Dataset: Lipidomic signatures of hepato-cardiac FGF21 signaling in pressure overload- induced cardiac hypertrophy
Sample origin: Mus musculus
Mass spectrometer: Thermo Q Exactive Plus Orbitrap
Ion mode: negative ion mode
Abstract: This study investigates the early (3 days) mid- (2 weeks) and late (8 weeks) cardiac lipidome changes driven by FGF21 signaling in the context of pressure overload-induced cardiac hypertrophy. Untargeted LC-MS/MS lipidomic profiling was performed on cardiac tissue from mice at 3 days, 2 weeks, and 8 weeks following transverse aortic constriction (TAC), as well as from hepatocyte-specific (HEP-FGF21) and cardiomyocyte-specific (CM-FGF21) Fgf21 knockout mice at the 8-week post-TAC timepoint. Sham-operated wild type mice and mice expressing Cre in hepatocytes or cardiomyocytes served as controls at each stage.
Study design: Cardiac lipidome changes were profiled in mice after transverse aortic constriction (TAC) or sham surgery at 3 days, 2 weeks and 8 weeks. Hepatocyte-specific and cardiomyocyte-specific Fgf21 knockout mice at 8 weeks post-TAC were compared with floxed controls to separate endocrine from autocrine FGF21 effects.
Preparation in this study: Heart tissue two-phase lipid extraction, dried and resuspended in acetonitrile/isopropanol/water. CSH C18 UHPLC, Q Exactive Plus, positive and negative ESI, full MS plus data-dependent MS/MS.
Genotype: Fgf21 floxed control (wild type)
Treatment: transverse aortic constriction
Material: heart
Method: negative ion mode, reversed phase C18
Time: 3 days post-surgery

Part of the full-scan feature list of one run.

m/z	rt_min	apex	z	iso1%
183.8550	19.15	8.9e4	-	-
173.9250	19.17	2.3e5	-	-
216.8454	19.17	1.3e5	-	-
212.9101	19.18	2.8e5	-	-
192.9279	19.18	2.3e5	-	-
222.8402	19.18	1.7e5	-	-
228.8533	19.18	6.2e4	-	-
242.9056	19.20	1.5e5	-	-
280.9139	19.25	1.8e5	-	-
192.9279	19.26	2.2e5	-	-
222.8838	19.39	2.4e5	-	-
266.8619	19.39	1.7e5	-	-
254.8617	19.40	7.8e4	-	-
212.9101	19.46	2.2e5	-	-
192.9279	19.83	1.9e5	-	-
